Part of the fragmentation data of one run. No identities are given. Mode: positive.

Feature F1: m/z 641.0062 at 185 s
    (641.0044 100)
    (602.0170 21)
    (168.0991 16)
    (273.0774 16)
    (549.0760 16)
    (574.1256 15)
    (601.9147 15)
    (155.0827 15)
    (562.0176 15)
    (606.6426 15)
    (572.4122 14)
    (413.9096 14)
    (146.1190 14)
    (582.0282 14)

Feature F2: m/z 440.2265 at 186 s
    (318.1697 100)
    (440.2291 50)
    (319.1710 36)
    (273.1305 11)
    (274.1418 6)
    (154.0984 3)
    (317.1660 3)

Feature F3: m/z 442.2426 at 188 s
    (318.1695 100)
    (442.2443 85)
    (319.1733 28)
    (273.1379 11)
    (317.1590 7)
    (440.2312 5)
    (259.1581 5)
    (320.1716 5)
    (179.0733 5)
    (154.0995 4)
    (174.1029 4)
    (250.1472 4)
    (255.0300 4)
    (228.1144 4)

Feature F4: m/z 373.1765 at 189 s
    (373.1763 100)
    (349.0014 85)
    (358.0114 62)
    (221.9689 41)
    (247.9326 40)
    (356.1583 35)
    (358.1676 35)
    (344.6508 31)
    (363.1747 31)
    (348.3929 30)
    (204.0610 28)
    (331.0624 27)
    (360.4104 26)
    (186.1237 25)

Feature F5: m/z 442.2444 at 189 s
    (318.1685 100)
    (442.2452 86)
    (319.1714 23)
    (273.1336 9)
    (259.1574 6)
    (320.1812 4)
    (174.1048 3)
    (273.1694 3)

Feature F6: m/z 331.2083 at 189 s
    (331.2111 100)
    (149.0604 22)
    (329.1871 15)
    (125.0693 9)
    (153.8328 8)
    (174.0877 7)
    (287.0760 7)
    (143.1192 7)
    (308.9770 7)
    (268.0656 7)
    (299.0741 6)
    (223.9580 6)
    (251.1062 6)
    (201.0058 5)

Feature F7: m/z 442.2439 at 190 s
    (318.1688 100)
    (442.2446 81)
    (319.1714 18)
    (232.1089 4)
    (274.1400 4)
    (273.1318 3)
    (259.1554 3)
    (171.0883 3)
    (214.1227 3)

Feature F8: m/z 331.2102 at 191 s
    (331.2086 100)
    (287.1430 11)
    (297.9602 11)
    (159.0963 10)
    (187.0186 10)
    (308.9839 10)
    (163.0408 10)
    (85.0311 9)
    (211.0931 8)
    (329.1999 8)
    (214.9268 8)
    (322.1949 8)
    (182.0621 7)
    (150.0644 7)

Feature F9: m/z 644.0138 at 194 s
    (644.0083 100)
    (602.0136 13)
    (641.0002 13)
    (622.0823 8)
    (393.9720 7)
    (582.2064 7)
    (641.7697 6)
    (430.3238 6)
    (273.1143 6)
    (284.9560 6)
    (626.3748 6)
    (316.0932 5)
    (641.6118 5)
    (311.9154 5)

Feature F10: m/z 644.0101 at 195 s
    (644.0099 100)
    (641.0093 25)
    (602.0186 12)
    (370.9674 7)
    (632.9302 7)
    (121.0920 6)
    (258.0793 6)
    (508.0139 6)
    (397.7537 5)
    (248.9810 5)
    (372.0364 5)
    (641.9977 5)
    (267.1615 5)
    (277.9558 5)

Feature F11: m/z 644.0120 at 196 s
    (644.0101 100)
    (640.9989 20)
    (641.5258 12)
    (642.2989 7)
    (582.0026 6)
    (602.0355 6)
    (94.0418 5)
    (530.7513 5)
    (573.1307 5)
    (544.0736 5)
    (165.0649 5)
    (168.0646 5)
    (300.8726 4)
    (535.0864 4)

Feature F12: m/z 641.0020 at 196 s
    (641.0071 100)
    (602.0275 90)
    (85.0296 51)
    (622.0446 42)
    (345.0704 40)
    (465.0283 38)
    (333.9649 36)
    (639.2629 35)
    (355.0548 34)
    (137.0839 33)
    (239.1208 33)
    (527.5622 33)
    (395.0294 32)
    (187.1529 31)

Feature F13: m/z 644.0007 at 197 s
    (602.0188 100)
    (642.1700 88)
    (641.0040 46)
    (478.7032 42)
    (215.1342 37)
    (642.0208 37)
    (603.0305 35)
    (642.3385 31)
    (282.0967 30)
    (364.0486 30)
    (354.1388 29)
    (496.0103 28)
    (147.9781 27)
    (149.0900 27)

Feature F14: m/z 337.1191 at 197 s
    (303.1375 100)
    (230.9570 81)
    (293.9589 81)
    (265.0977 79)
    (124.0787 77)
    (302.0173 74)
    (238.1396 65)
    (287.3354 65)
    (119.0416 60)
    (250.9409 58)
    (331.1779 58)
    (214.0259 56)
    (267.0423 56)
    (264.0907 53)

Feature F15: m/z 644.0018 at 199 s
    (602.0179 100)
    (641.0000 77)
    (540.0141 38)
    (642.1622 38)
    (351.2172 34)
    (552.0967 34)
    (477.2915 32)
    (553.3248 32)
    (290.9291 31)
    (572.5700 31)
    (181.0514 29)
    (641.3276 29)
    (641.5021 29)
    (444.2050 28)

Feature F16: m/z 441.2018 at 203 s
    (177.0544 100)
    (265.1547 61)
    (441.2043 51)
    (145.0293 40)
    (178.0570 34)
    (291.1402 16)
    (117.0308 12)
    (117.0459 11)
    (266.1576 10)
    (318.1862 10)
    (318.1413 8)
    (439.2557 8)
    (376.7202 8)
    (398.8318 8)

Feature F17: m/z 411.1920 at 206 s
    (177.0551 100)
    (411.1936 68)
    (147.0432 34)
    (235.1423 33)
    (265.1551 27)
    (149.0573 16)
    (178.0589 13)
    (145.0275 12)
    (261.1269 10)
    (218.1247 7)
    (266.1549 5)
    (168.0054 5)
    (203.1991 5)
    (316.0604 5)

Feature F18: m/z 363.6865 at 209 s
    (122.0594 100)
    (363.6845 100)
    (302.1525 36)
    (123.0677 25)
    (319.1839 18)
    (303.1514 15)
    (293.1483 14)
    (317.1596 13)
    (354.6859 11)
    (272.1377 10)
    (124.0743 9)
    (257.1390 9)
    (304.1634 9)
    (125.0797 9)

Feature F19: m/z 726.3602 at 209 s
    (726.3618 100)
    (482.2440 65)
    (604.2972 33)
    (483.2466 29)
    (319.1768 25)
    (605.3075 19)
    (381.1638 12)
    (320.1816 10)
    (349.1826 9)
    (622.0346 8)
    (164.0719 8)
    (269.1356 7)
    (590.0143 7)
    (513.4872 7)

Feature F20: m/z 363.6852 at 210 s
    (363.6850 100)
    (122.0593 57)
    (302.1505 27)
    (123.0645 16)
    (124.0749 13)
    (238.1082 8)
    (354.6780 7)
    (319.1768 7)
    (303.1545 6)
    (355.1755 5)
    (317.1598 5)
    (94.0630 4)
    (343.1622 4)
    (242.1220 4)

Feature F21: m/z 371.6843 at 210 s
    (349.0044 100)
    (348.0081 57)
    (362.6780 54)
    (338.0049 44)
    (122.0576 40)
    (123.0612 39)
    (355.2610 36)
    (358.0038 35)
    (349.9989 34)
    (285.0997 32)
    (274.8092 31)
    (259.1805 31)
    (368.9798 30)
    (206.9667 29)

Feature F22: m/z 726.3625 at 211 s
    (482.2441 100)
    (726.3611 93)
    (604.2977 56)
    (319.1776 56)
    (483.2435 25)
    (380.1591 21)
    (605.2976 20)
    (606.3121 17)
    (531.2770 13)
    (409.2002 12)
    (423.2302 12)
    (397.1834 10)
    (303.1480 10)
    (334.1647 10)

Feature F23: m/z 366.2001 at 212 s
    (364.6917 100)
    (122.0594 72)
    (124.0751 59)
    (364.1872 42)
    (302.1540 24)
    (363.6858 22)
    (317.1641 19)
    (303.1590 17)
    (343.1609 15)
    (319.1778 12)
    (123.0650 11)
    (354.6809 9)
    (355.6948 9)
    (294.1393 9)

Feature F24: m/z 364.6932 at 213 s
    (364.6924 100)
    (122.0600 81)
    (124.0751 67)
    (302.1521 28)
    (317.1598 17)
    (355.6920 15)
    (125.0793 13)
    (303.1568 12)
    (123.0673 11)
    (354.6802 10)
    (293.1417 10)
    (356.1856 7)
    (295.1557 7)
    (351.2036 7)

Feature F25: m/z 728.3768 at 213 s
    (482.2398 100)
    (728.3726 80)
    (726.3592 65)
    (319.1749 54)
    (320.1787 23)
    (380.1588 21)
    (606.3108 19)
    (604.3022 19)
    (622.0382 17)
    (483.2623 16)
    (397.1871 15)
    (484.2500 15)
    (605.3035 14)
    (364.2174 13)

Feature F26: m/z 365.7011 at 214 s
    (365.7001 100)
    (124.0750 76)
    (122.0592 20)
    (357.1958 16)
    (317.1622 14)
    (303.1628 14)
    (363.6853 14)
    (125.0835 13)
    (302.1516 11)
    (356.6941 10)
    (242.1233 8)
    (355.6874 8)
    (123.0660 5)
    (364.1898 5)

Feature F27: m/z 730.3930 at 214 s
    (730.3875 100)
    (482.2403 89)
    (728.3765 59)
    (319.1743 50)
    (483.2457 34)
    (606.3171 34)
    (380.1591 17)
    (303.1378 16)
    (343.1660 16)
    (154.0982 15)
    (421.1780 15)
    (320.1738 14)
    (727.3922 14)
    (605.3079 13)

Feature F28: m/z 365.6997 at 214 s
    (365.6991 100)
    (124.0757 71)
    (125.0819 20)
    (122.0596 15)
    (356.6942 11)
    (319.1718 11)
    (363.6864 10)
    (317.1640 9)
    (357.2009 7)
    (303.1553 6)
    (242.1264 5)
    (123.0695 5)
    (302.1509 5)
    (343.1635 4)

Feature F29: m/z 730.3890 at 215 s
    (730.3942 100)
    (482.2405 95)
    (728.3738 41)
    (319.1778 36)
    (606.3101 27)
    (483.2520 19)
    (482.1937 15)
    (604.2905 14)
    (380.1554 13)
    (484.2367 13)
    (255.0322 11)
    (409.2150 11)
    (485.2613 11)
    (547.2882 11)

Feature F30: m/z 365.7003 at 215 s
    (365.7014 100)
    (124.0753 62)
    (122.0590 14)
    (317.1593 9)
    (125.0796 9)
    (356.6999 9)
    (319.1756 8)
    (303.1555 7)
    (364.1805 5)
    (294.1582 5)
    (357.1962 5)
    (318.1666 4)
    (304.1602 4)
    (289.1541 4)

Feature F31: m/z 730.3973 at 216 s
    (482.2387 100)
    (606.3109 31)
    (380.1618 27)
    (728.3733 22)
    (483.2420 20)
    (319.1737 19)
    (604.3110 15)
    (608.3339 13)
    (397.1845 12)
    (381.1643 11)
    (409.2225 11)
    (644.0494 11)
    (248.1683 10)
    (320.1778 10)

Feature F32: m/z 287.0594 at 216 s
    (260.9224 100)
    (283.0820 94)
    (221.0006 75)
    (228.1451 73)
    (245.0750 73)
    (153.0179 67)
    (229.1462 67)
    (138.0396 63)
    (85.0269 60)
    (161.0246 58)
    (209.1283 56)
    (173.0981 54)
    (176.1231 54)
    (162.9648 52)

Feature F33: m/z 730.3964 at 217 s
    (482.2416 100)
    (730.3925 91)
    (728.3774 34)
    (483.2427 27)
    (319.1774 25)
    (397.1892 21)
    (606.3201 17)
    (246.8569 14)
    (301.1131 14)
    (622.0195 13)
    (516.6534 12)
    (440.0211 12)
    (469.8778 12)
    (371.0355 11)

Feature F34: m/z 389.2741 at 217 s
    (353.2502 100)
    (371.2578 76)
    (387.2330 48)
    (159.1190 26)
    (372.2604 25)
    (354.2532 20)
    (369.0149 18)
    (157.1002 17)
    (209.1351 15)
    (252.1923 14)
    (360.0081 14)
    (145.0977 13)
    (335.2449 13)
    (170.1109 12)

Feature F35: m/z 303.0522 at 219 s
    (303.0514 100)
    (153.0190 22)
    (188.9909 10)
    (176.0455 9)
    (279.9062 8)
    (183.0181 8)
    (123.0415 7)
    (216.8905 7)
    (152.9990 7)
    (183.0468 7)
    (301.0355 7)
    (180.9292 6)
    (253.0766 6)
    (257.0485 6)

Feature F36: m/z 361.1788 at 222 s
    (359.1397 100)
    (361.1786 48)
    (297.1213 36)
    (315.1361 19)
    (255.1086 12)
    (225.0730 11)
    (240.0888 11)
    (163.0801 11)
    (96.0487 10)
    (256.1172 10)
    (303.0880 10)
    (227.0817 9)
    (258.0929 9)
    (275.1602 9)

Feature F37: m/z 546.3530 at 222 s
    (546.3576 100)
    (492.3294 20)
    (337.2492 15)
    (133.0628 14)
    (471.9644 13)
    (385.0396 12)
    (544.3172 12)
    (260.8468 11)
    (524.1434 11)
    (211.1413 10)
    (150.9137 9)
    (233.0163 9)
    (438.6765 9)
    (477.0946 9)

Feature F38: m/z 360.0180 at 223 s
    (258.0929 100)
    (275.0926 72)
    (241.1028 68)
    (298.1294 63)
    (330.1142 63)
    (348.7444 62)
    (297.1254 57)
    (122.0650 54)
    (130.8854 48)
    (223.1756 48)
    (240.1125 45)
    (326.9888 45)
    (328.3353 45)
    (337.2160 40)

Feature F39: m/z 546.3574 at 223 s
    (546.3583 100)
    (528.3716 18)
    (492.3214 16)
    (233.1136 13)
    (149.0608 13)
    (156.0739 12)
    (228.1314 10)
    (403.1990 10)
    (499.9303 10)
    (139.0046 9)
    (324.1250 8)
    (531.3019 8)
    (185.0760 8)
    (380.8661 8)

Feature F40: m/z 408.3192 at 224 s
    (408.3224 100)
    (389.2669 22)
    (371.2592 20)
    (112.0879 18)
    (293.2141 12)
    (237.1693 11)
    (268.7941 11)
    (193.0383 10)
    (350.8496 10)
    (391.2937 10)
    (191.0285 9)
    (315.1031 9)
    (291.1332 9)
    (339.9270 9)

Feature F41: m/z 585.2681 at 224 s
    (343.1659 100)
    (464.2215 12)
    (344.1719 10)
    (465.2321 8)
    (147.0477 7)
    (144.1306 6)
    (462.1913 5)
    (464.1799 5)
    (407.1997 5)
    (456.9197 5)
    (351.3966 5)
    (527.5308 5)
    (507.3895 5)
    (308.1021 4)

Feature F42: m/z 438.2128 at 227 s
    (438.2166 100)
    (177.0557 14)
    (436.3357 12)
    (77.8816 11)
    (338.0968 11)
    (323.1233 10)
    (224.9190 10)
    (354.9473 10)
    (395.4684 10)
    (145.0329 9)
    (175.0799 9)
    (254.1225 9)
    (229.1400 9)
    (261.1213 9)

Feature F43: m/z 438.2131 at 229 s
    (438.2155 100)
    (177.0546 35)
    (178.0609 17)
    (235.0773 12)
    (305.0897 10)
    (411.7333 9)
    (336.1304 9)
    (134.9264 8)
    (145.0318 8)
    (188.0079 8)
    (435.1424 8)
    (134.0730 8)
    (251.1200 8)
    (377.9499 8)

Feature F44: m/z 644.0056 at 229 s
    (644.0106 100)
    (641.0026 16)
    (602.0214 14)
    (247.9314 9)
    (435.9856 8)
    (641.5118 8)
    (512.9661 7)
    (372.7501 6)
    (599.4068 6)
    (395.0274 6)
    (539.3991 6)
    (466.1873 5)
    (511.9553 5)
    (517.9926 5)

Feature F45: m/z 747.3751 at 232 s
    (355.2643 100)
    (373.2603 49)
    (391.2860 30)
    (374.2729 29)
    (622.0224 19)
    (319.2423 15)
    (133.0619 15)
    (694.0435 14)
    (147.1194 14)
    (728.8594 11)
    (553.3399 11)
    (745.0469 11)
    (647.9276 11)
    (741.3922 10)

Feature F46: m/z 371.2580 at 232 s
    (349.0059 100)
    (371.2531 73)
    (335.2454 44)
    (229.9270 43)
    (183.1188 39)
    (86.0993 37)
    (260.0168 33)
    (353.2495 31)
    (243.9341 30)
    (271.1680 30)
    (369.0227 29)
    (297.9122 27)
    (267.1800 26)
    (308.0038 24)

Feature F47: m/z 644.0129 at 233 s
    (644.0097 100)
    (641.0075 25)
    (433.3366 14)
    (641.4995 9)
    (622.0168 8)
    (397.3124 8)
    (344.9116 7)
    (453.1268 7)
    (129.1063 6)
    (265.9722 6)
    (222.9913 6)
    (275.6971 6)
    (428.2079 6)
    (482.2632 6)

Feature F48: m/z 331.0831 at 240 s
    (331.0821 100)
    (301.0302 16)
    (316.0589 13)
    (173.0554 13)
    (315.0550 13)
    (83.0863 10)
    (258.0583 10)
    (149.0601 8)
    (144.0815 8)
    (281.2353 8)
    (256.0938 8)
    (123.0279 8)
    (268.8693 7)
    (196.1026 7)

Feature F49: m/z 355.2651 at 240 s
    (355.2641 100)
    (159.1174 18)
    (131.0840 16)
    (135.1148 15)
    (133.0986 15)
    (145.0962 12)
    (120.0875 12)
    (353.2399 12)
    (337.2529 11)
    (335.3042 11)
    (245.1553 10)
    (353.1064 10)
    (143.0828 10)
    (93.0721 9)

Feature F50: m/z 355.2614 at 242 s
    (355.2649 100)
    (145.1012 13)
    (95.0839 9)
    (173.1384 9)
    (334.1375 7)
    (303.1858 7)
    (224.2067 7)
    (260.1877 7)
    (285.1895 6)
    (314.1755 6)
    (135.1162 6)
    (199.1510 6)
    (214.1766 6)
    (335.6556 6)

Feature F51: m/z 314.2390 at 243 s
    (149.0611 100)
    (302.0439 24)
    (249.1063 18)
    (217.1261 15)
    (274.0445 14)
    (95.0529 13)
    (201.1441 11)
    (293.0307 11)
    (295.7774 11)
    (109.0994 10)
    (287.1490 10)
    (229.0553 10)
    (195.0321 9)
    (285.0126 9)

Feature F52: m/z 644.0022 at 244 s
    (641.0152 100)
    (622.0303 36)
    (513.2228 35)
    (515.6124 30)
    (603.7396 30)
    (176.9756 29)
    (394.9131 29)
    (399.2243 29)
    (246.8738 28)
    (366.8075 28)
    (437.0582 28)
    (527.2147 28)
    (567.6183 28)
    (586.2936 28)

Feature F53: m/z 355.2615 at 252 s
    (355.2649 100)
    (145.0999 22)
    (325.1669 20)
    (303.1880 19)
    (131.0837 15)
    (195.1330 15)
    (255.2134 14)
    (316.2835 14)
    (205.1668 14)
    (284.2095 13)
    (152.9376 13)
    (245.0824 13)
    (123.1190 12)
    (311.0610 12)

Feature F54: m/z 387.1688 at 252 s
    (387.1676 100)
    (353.2472 17)
    (371.2646 15)
    (344.8127 13)
    (343.1039 12)
    (335.2489 11)
    (267.2099 10)
    (371.1407 10)
    (129.1073 8)
    (213.1724 8)
    (91.0525 8)
    (368.9023 7)
    (196.1148 7)
    (160.1231 7)

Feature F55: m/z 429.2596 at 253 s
    (429.2633 100)
    (410.2061 9)
    (113.0631 7)
    (418.0721 7)
    (86.0940 6)
    (246.9770 6)
    (171.0724 6)
    (354.1447 6)
    (394.0208 6)
    (333.1493 6)
    (397.7098 5)
    (158.0825 5)
    (184.1221 5)
    (393.2096 5)

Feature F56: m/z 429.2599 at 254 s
    (429.2594 100)
    (427.2535 9)
    (426.7608 7)
    (131.0786 7)
    (364.7505 6)
    (147.1196 6)
    (241.1261 5)
    (331.2023 5)
    (347.7502 5)
    (155.0846 5)
    (308.0388 5)
    (158.9511 4)
    (396.7054 4)
    (415.2313 4)

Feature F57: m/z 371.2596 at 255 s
    (353.2436 100)
    (271.9315 73)
    (349.0013 66)
    (209.1334 62)
    (359.0036 44)
    (246.9188 43)
    (300.0004 43)
    (354.2663 42)
    (355.9501 42)
    (167.0777 39)
    (234.9173 39)
    (339.0066 39)
    (159.1162 38)
    (347.7579 37)

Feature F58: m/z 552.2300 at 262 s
    (529.2131 100)
    (413.2331 46)
    (511.2024 32)
    (530.2131 24)
    (395.2261 23)
    (414.2438 21)
    (431.2478 16)
    (531.2118 12)
    (432.2582 12)
    (512.2069 11)
    (531.2542 11)
    (493.1973 8)
    (494.1952 8)
    (449.2613 7)

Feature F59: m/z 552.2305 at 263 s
    (529.2144 100)
    (413.2378 40)
    (511.2095 32)
    (493.1931 30)
    (530.2208 27)
    (431.2458 20)
    (395.2245 15)
    (494.1971 14)
    (414.2389 14)
    (531.2100 11)
    (349.0695 8)
    (512.2068 7)
    (201.1653 7)
    (305.1447 7)

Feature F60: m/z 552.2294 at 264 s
    (529.2138 100)
    (413.2360 36)
    (431.2449 32)
    (511.2037 31)
    (530.2181 28)
    (493.1938 22)
    (414.2332 15)
    (395.2275 14)
    (512.2010 12)
    (432.2433 9)
    (531.2126 8)
    (149.1358 7)
    (494.1921 5)
    (385.0949 5)

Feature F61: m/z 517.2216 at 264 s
    (142.9385 100)
    (517.2170 68)
    (491.2128 13)
    (434.0897 11)
    (453.7661 10)
    (150.0995 10)
    (481.0340 10)
    (236.9647 9)
    (475.1335 9)
    (216.0572 9)
    (515.3596 9)
    (358.2774 8)
    (488.4396 8)
    (83.0829 8)

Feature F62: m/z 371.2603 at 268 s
    (353.2408 100)
    (147.1169 68)
    (354.2528 58)
    (355.2619 57)
    (358.0074 53)
    (237.1677 51)
    (128.0614 49)
    (139.0782 49)
    (157.0941 49)
    (331.9534 49)
    (149.1347 47)
    (297.9748 47)
    (161.1317 46)
    (339.0042 46)

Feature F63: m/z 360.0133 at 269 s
    (358.2854 100)
    (357.2745 26)
    (135.1205 11)
    (164.1066 10)
    (296.9466 10)
    (176.1212 10)
    (211.1551 10)
    (289.9595 9)
    (329.1023 8)
    (338.6558 8)
    (352.9965 8)
    (302.7091 8)
    (100.0740 8)
    (110.1041 8)

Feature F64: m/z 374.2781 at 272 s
    (355.2632 100)
    (356.2667 28)
    (374.2773 9)
    (239.1805 9)
    (245.1535 7)
    (213.1650 7)
    (254.2033 7)
    (199.1476 6)
    (337.2523 6)
    (159.1175 6)
    (227.1800 5)
    (145.1012 5)
    (357.2706 4)
    (185.1335 4)

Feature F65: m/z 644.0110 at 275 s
    (644.0131 100)
    (135.1154 11)
    (641.0013 10)
    (381.1194 7)
    (172.8985 6)
    (355.2611 6)
    (602.0167 6)
    (340.1147 6)
    (504.8171 6)
    (147.1147 5)
    (322.1590 5)
    (506.5772 5)
    (391.0907 5)
    (395.9695 5)

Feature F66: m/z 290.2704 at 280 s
    (290.2704 100)
    (242.2399 14)
    (245.9667 11)
    (260.9274 10)
    (228.1449 9)
    (88.0808 8)
    (271.8827 8)
    (157.0081 7)
    (203.9382 7)
    (210.1496 6)
    (262.8381 6)
    (161.0174 6)
    (268.1503 6)
    (288.2495 6)

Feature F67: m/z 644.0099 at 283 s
    (644.0125 100)
    (641.0036 16)
    (163.0303 11)
    (604.9037 11)
    (282.1665 10)
    (507.1171 10)
    (139.1149 10)
    (611.3129 10)
    (295.0374 9)
    (218.1227 9)
    (313.6623 8)
    (149.0817 8)
    (317.0320 8)
    (434.0762 8)

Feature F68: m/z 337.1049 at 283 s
    (337.1066 100)
    (296.1616 9)
    (255.9185 7)
    (214.9154 5)
    (146.1901 5)
    (277.9404 5)
    (163.9243 5)
    (318.1095 5)
    (328.9321 5)
    (301.1606 4)
    (265.1068 4)
    (279.2271 4)
    (112.9999 4)
    (170.9315 4)

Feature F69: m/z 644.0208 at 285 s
    (644.0134 100)
    (641.0093 15)
    (221.0589 12)
    (538.8011 11)
    (353.0724 11)
    (511.5483 10)
    (478.7354 10)
    (185.1117 10)
    (632.8456 10)
    (453.9968 9)
    (227.1404 9)
    (282.1237 9)
    (355.1760 9)
    (375.0672 9)

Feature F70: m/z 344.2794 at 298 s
    (344.2820 100)
    (85.0280 15)
    (326.2505 7)
    (285.2002 6)
    (325.2499 6)
    (325.2935 6)
    (301.0414 6)
    (206.9208 5)
    (194.9361 5)
    (202.1363 5)
    (301.1223 5)
    (243.0935 5)
    (302.1828 5)
    (175.0307 4)

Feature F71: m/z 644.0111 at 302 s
    (644.0084 100)
    (641.0045 13)
    (317.3885 12)
    (602.0319 12)
    (501.1574 10)
    (598.1411 10)
    (321.9523 9)
    (362.1085 9)
    (570.1229 9)
    (574.5762 9)
    (439.2623 9)
    (366.8387 8)
    (597.8713 8)
    (359.9779 8)

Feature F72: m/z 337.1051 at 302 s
    (337.1064 100)
    (312.9087 10)
    (241.0264 8)
    (335.2258 8)
    (190.9597 6)
    (282.0531 6)
    (287.1931 6)
    (324.1875 6)
    (256.9671 6)
    (331.2182 6)
    (313.2163 5)
    (162.1162 5)
    (175.0239 5)
    (278.8954 5)

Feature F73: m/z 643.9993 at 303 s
    (644.0067 100)
    (437.1870 27)
    (602.0132 26)
    (222.8932 15)
    (304.9848 11)
    (130.9792 10)
    (313.0611 10)
    (87.0582 9)
    (622.0367 9)
    (245.9352 9)
    (578.0159 9)
    (488.0301 9)
    (173.0554 9)
    (201.1630 8)

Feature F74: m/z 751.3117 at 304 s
    (437.1987 100)
    (438.1955 29)
    (337.1080 12)
    (438.1362 10)
    (525.8754 10)
    (299.1011 9)
    (690.1165 9)
    (748.6484 9)
    (406.8944 9)
    (439.1998 9)
    (748.9175 8)
    (556.5043 7)
    (684.4042 7)
    (729.9182 7)

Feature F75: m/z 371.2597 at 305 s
    (338.9999 100)
    (337.0122 55)
    (371.2612 55)
    (254.1965 51)
    (350.0056 42)
    (361.0164 40)
    (180.0566 38)
    (146.0759 35)
    (328.9717 34)
    (324.9935 33)
    (127.9844 32)
    (302.7884 32)
    (351.7699 32)
    (229.8936 30)

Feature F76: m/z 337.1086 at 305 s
    (331.2228 100)
    (335.2228 58)
    (258.9920 55)
    (295.9537 53)
    (306.0958 48)
    (233.0343 47)
    (214.9228 45)
    (283.2074 44)
    (292.9285 44)
    (209.1112 42)
    (309.0137 39)
    (191.1021 37)
    (277.7834 36)
    (243.1024 34)

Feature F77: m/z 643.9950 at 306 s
    (621.0427 100)
    (589.0638 83)
    (357.9122 80)
    (296.1736 76)
    (383.0114 72)
    (602.0106 72)
    (629.3275 70)
    (90.9759 63)
    (581.1783 61)
    (603.0162 61)
    (269.1093 57)
    (306.9733 57)
    (544.5497 57)
    (211.1296 54)

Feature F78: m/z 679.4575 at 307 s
    (679.4620 100)
    (184.0739 10)
    (394.8935 8)
    (353.2638 7)
    (379.2347 7)
    (510.1038 6)
    (660.1010 6)
    (221.0449 6)
    (515.4005 6)
    (553.9434 6)
    (99.9832 6)
    (154.9207 6)
    (337.1932 5)
    (379.9245 5)

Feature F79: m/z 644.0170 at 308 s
    (644.0098 100)
    (641.2996 13)
    (641.0087 13)
    (465.2002 12)
    (330.2844 11)
    (178.8806 10)
    (295.9597 10)
    (313.2665 10)
    (236.8981 10)
    (538.0660 10)
    (281.1396 9)
    (305.1520 9)
    (242.2840 9)
    (372.9494 9)

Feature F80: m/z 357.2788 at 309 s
    (357.2830 100)
    (149.1281 12)
    (221.1593 12)
    (217.1923 11)
    (275.2046 10)
    (135.0814 9)
    (163.0797 8)
    (195.1391 8)
    (97.0991 8)
    (287.2021 7)
    (101.0603 7)
    (161.1321 7)
    (133.1018 7)
    (135.1164 7)

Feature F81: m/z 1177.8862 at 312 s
    (357.2791 100)
    (785.5925 32)
    (358.2826 26)
    (786.5980 17)
    (375.2892 11)
    (787.6011 5)
    (339.2709 4)
    (359.2859 3)

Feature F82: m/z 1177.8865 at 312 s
    (357.2798 100)
    (785.5942 40)
    (786.5950 20)
    (375.2900 15)
    (358.2849 13)
    (787.5971 6)
    (339.2730 5)
    (359.2845 5)
    (749.5744 4)
    (767.5837 3)

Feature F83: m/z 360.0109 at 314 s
    (358.2852 100)
    (135.1193 18)
    (357.2783 15)
    (119.0839 15)
    (195.1399 12)
    (196.1353 12)
    (275.2051 12)
    (340.2686 12)
    (276.2056 11)
    (188.1674 11)
    (212.9153 11)
    (341.2983 11)
    (257.2001 10)
    (315.1793 10)

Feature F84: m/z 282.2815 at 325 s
    (282.2822 100)
    (252.2744 21)
    (264.2742 12)
    (95.0835 11)
    (143.1054 10)
    (215.0236 10)
    (83.0190 9)
    (85.1006 9)
    (99.9748 9)
    (121.0995 9)
    (239.2075 9)
    (247.2447 9)
    (158.1631 8)
    (265.2486 8)

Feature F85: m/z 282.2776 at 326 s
    (282.2793 100)
    (264.2676 16)
    (252.2726 16)
    (95.0830 9)
    (252.9763 7)
    (161.0654 7)
    (244.8794 7)
    (121.1034 6)
    (243.1118 6)
    (251.1699 6)
    (118.9222 6)
    (153.1281 5)
    (123.1169 5)
    (199.0614 5)

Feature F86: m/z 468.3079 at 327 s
    (468.3121 100)
    (184.0732 92)
    (104.1057 22)
    (327.2840 11)
    (124.9985 10)
    (465.2992 8)
    (407.7552 8)
    (441.1083 7)
    (225.0462 7)
    (410.5031 7)
    (456.6729 7)
    (268.0903 6)
    (143.0300 6)
    (439.9678 6)

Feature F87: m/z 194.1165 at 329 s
    (194.1175 100)
    (135.0428 44)
    (89.0548 12)
    (83.0203 9)
    (151.0972 8)
    (177.0272 7)
    (179.0506 6)
    (128.0635 6)
    (182.0985 5)
    (169.9469 4)

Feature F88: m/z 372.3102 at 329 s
    (360.0195 100)
    (339.7336 91)
    (372.3068 87)
    (198.9396 73)
    (338.9932 71)
    (353.9538 71)
    (198.0434 67)
    (205.0000 67)
    (274.9429 67)
    (329.9901 65)
    (350.7960 65)
    (231.9219 64)
    (241.9081 64)
    (281.1821 60)

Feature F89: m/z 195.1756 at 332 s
    (135.0438 100)
    (107.0431 36)
    (170.9569 31)
    (152.9673 27)
    (112.9894 24)
    (170.9837 21)
    (191.0232 21)

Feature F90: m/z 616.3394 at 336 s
    (245.9378 100)
    (246.9234 84)
    (540.0084 70)
    (247.9354 60)
    (393.9661 54)
    (413.9832 50)
    (558.0143 46)
    (331.9490 40)
    (455.9864 40)
    (311.9476 38)
    (475.9855 38)
    (477.9884 38)
    (309.9508 37)
    (269.9451 36)

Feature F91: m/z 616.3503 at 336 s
    (245.9348 100)
    (243.9441 95)
    (475.9953 92)
    (331.9525 75)
    (247.9318 74)
    (212.9154 70)
    (287.9477 68)
    (269.9367 67)
    (289.9406 56)
    (393.9727 55)
    (225.9306 54)
    (232.9191 54)
    (540.0020 53)
    (266.9272 51)

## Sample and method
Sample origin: Homo sapiens
MS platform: impact
Extract: ethanol-water (9:1)
Time: day 24
Clinical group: healthy
Method: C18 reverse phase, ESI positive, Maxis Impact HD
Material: feces
Title: Malawi Legume Study
